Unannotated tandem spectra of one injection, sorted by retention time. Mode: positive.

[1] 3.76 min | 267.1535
85.1012 162
95.0838 179
99.1152 184
159.1116 173
161.0985 225
165.0915 303
187.0803 162
189.0810 173
203.0178 160
218.1139 160
237.0736 187
247.1000 160
247.1876 168
267.1567 999

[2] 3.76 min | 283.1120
107.0462 999
153.0844 165
157.9764 162
158.0564 165
159.0287 173
183.0947 175
189.1257 194
211.1016 178
221.1519 181
227.0929 170
229.1236 170
270.1191 181
270.1682 162
283.1118 361

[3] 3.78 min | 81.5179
79.0163 999
79.0298 571
79.0935 190
79.3539 136
79.6041 88

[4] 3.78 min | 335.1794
142.1206 123
215.1581 123
217.1419 123
219.0671 138
249.1219 157
253.1305 119
255.1261 123
255.1738 164
257.0466 168
266.1756 155
318.1805 138
323.6604 130
327.2041 125
335.1817 999

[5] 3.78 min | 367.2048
166.1210 250
190.1223 219
195.1523 240
201.0939 229
213.1194 226
241.1976 246
259.2018 222
348.1036 678
357.1107 322
361.0193 209
365.1442 212
365.1960 664
365.2267 274
367.2047 999

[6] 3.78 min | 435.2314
111.0622 126
146.0889 114
182.0673 114
203.1056 122
209.0859 112
240.1293 112
243.1271 112
248.0863 123
249.1029 117
335.1771 120
380.1939 112
433.2159 224
433.2567 207
435.2347 999

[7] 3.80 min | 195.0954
105.0017 95
109.1015 105
120.0637 88
135.1149 88
136.0720 88
139.9980 95
152.0592 100
155.0334 110
171.0645 97
173.0624 133
173.0930 90
175.0335 122
184.2166 110
195.0981 999

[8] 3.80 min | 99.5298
81.9887 549
88.0026 649
88.0204 849
90.0079 575
91.0323 624
97.0103 999
97.0338 961

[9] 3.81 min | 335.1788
109.0599 71
125.1096 71
129.0560 70
179.0715 69
227.0946 72
229.0796 70
231.0811 70
258.0719 80
282.1868 68
288.1996 81
290.1355 68
307.1448 71
318.1853 72
335.1829 999

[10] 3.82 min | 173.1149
85.0278 51
93.0686 111
95.0842 202
109.0989 111
113.0943 58
119.0830 81
127.1102 53
128.9702 59
132.0008 87
145.0779 61
151.0619 55
154.9648 59
155.1066 999
156.1057 104

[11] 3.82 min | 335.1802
161.0580 56
193.1308 58
201.1004 67
213.1640 57
250.0872 79
260.0934 58
265.0760 60
312.9164 58
316.1461 59
316.2416 62
317.1624 70
327.1897 67
333.1658 76
335.1823 999

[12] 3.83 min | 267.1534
96.0502 215
122.0960 231
145.0971 199
171.0462 238
173.1166 209
183.1053 199
187.0475 225
194.1472 180
227.1228 209
229.1068 260
231.1376 308
259.1185 190
264.0531 231
267.1559 999

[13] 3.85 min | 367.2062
123.0367 161
186.0689 159
195.0975 230
218.1490 194
236.1490 172
283.1304 177
284.1493 174
291.0786 182
297.1976 166
321.1303 164
334.1018 161
365.1895 227
365.2335 257
367.2099 999

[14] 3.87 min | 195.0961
98.0244 868
119.0843 606
124.9872 678
127.8718 750
133.9998 643
135.0871 738
152.0739 916
155.1077 678
171.0540 999
172.0759 606
174.0741 713
177.0959 750
182.0717 690
188.9988 666

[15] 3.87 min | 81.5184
79.0139 999
79.5155 584

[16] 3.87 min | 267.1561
111.0811 396
162.1105 200
169.0685 210
193.1280 246
206.0862 213
209.1661 285
221.1636 183
227.0778 193
234.0434 187
239.0573 210
242.0731 239
248.1146 279
261.1504 187
267.1566 999

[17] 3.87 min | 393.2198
142.1016 156
144.1063 153
199.0614 175
201.1096 153
201.1278 170
237.1042 177
249.1911 153
251.1206 168
339.2362 168
345.0490 170
354.1397 165
368.0603 196
391.2071 455
393.2257 999

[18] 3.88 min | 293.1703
85.0273 333
127.1128 339
145.0527 562
152.0616 396
155.1052 333
171.0749 436
182.0922 385
191.1555 339
229.0977 368
249.1487 436
276.1381 339
284.1091 368
286.7924 471
293.1679 999

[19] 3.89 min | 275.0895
120.0920 147
148.9859 999
149.0069 147
189.1082 131
197.1620 139
223.0707 133
229.1759 149
243.1673 145
250.1626 131
256.1898 199
258.7596 149
260.0836 141
265.1115 141
275.0935 487

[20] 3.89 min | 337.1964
83.0863 121
114.0945 140
137.0977 121
177.0853 112
233.1642 105
268.0849 129
283.1302 108
284.2432 112
297.0759 239
298.0833 141
318.1674 220
319.1885 187
335.1854 406
337.1957 999

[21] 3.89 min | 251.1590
82.0698 78
97.1024 96
101.0584 84
127.1086 328
147.1178 78
165.0504 83
178.0692 107
182.0699 97
198.1469 114
215.1085 91
233.1451 81
239.1248 81
249.0684 128
251.1626 999

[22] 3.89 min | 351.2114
123.0809 539
133.0660 333
159.1165 348
209.1187 318
228.1467 309
264.1208 333
309.0629 646
327.0765 970
331.1905 348
335.1793 318
342.1528 309
349.1630 695
349.1960 999
349.2799 313

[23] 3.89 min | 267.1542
105.0404 404
111.0765 344
124.0455 328
154.0411 306
158.1088 306
164.0624 295
187.0774 317
191.0976 317
195.1439 306
203.0601 344
243.1053 349
255.0783 322
257.1359 349
267.1562 999

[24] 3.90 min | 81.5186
79.0163 999
79.5188 521

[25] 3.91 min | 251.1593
141.0881 52
145.0397 48
157.1046 53
159.1091 89
162.9327 51
202.0633 51
206.0263 59
217.1187 65
217.1597 53
231.0844 61
233.0885 49
233.1553 52
240.0678 61
251.1622 999

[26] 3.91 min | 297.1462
163.1106 485
165.0225 565
168.1048 528
186.0582 521
211.0725 999
212.0807 637
219.1646 442
223.0772 500
237.0931 623
240.8085 449
250.0960 456
251.1398 478
279.1369 963
294.1156 492

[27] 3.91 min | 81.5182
78.8707 355
79.0173 999
79.0582 184

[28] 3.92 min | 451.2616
113.0765 116
131.0877 134
225.1059 161
227.1304 141
228.1549 159
240.0956 131
245.1338 200
249.1441 116
251.1606 233
267.0533 117
311.2138 136
433.2514 189
449.2475 553
451.2639 999

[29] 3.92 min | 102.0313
79.0158 954
84.9652 176
88.0230 999
88.0811 69
89.0194 180
90.9071 81
91.0269 197
91.0970 141
91.9672 108
95.9469 194
97.0259 610
100.0447 224
102.0292 159

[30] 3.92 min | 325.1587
99.0459 543
179.0641 536
189.0892 496
195.1275 496
203.0831 631
213.1370 503
218.0963 536
240.1542 503
257.0979 551
271.1866 503
283.1239 663
303.2960 679
316.1711 703
325.1631 999

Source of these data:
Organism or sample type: Homo sapiens
Mass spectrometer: maXis
Study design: Molecular traces left on hands and phones were sampled from volunteers, repeated 4 months after a first collection. The study asks how stable personal skin and lifestyle chemistry is on hands and phones over time.
Method: maXis Impact, ESI positive
Extract: ethanol-water (1:1)
Material: hand skin swab
Time: 4 months after first collection (Time2)
Data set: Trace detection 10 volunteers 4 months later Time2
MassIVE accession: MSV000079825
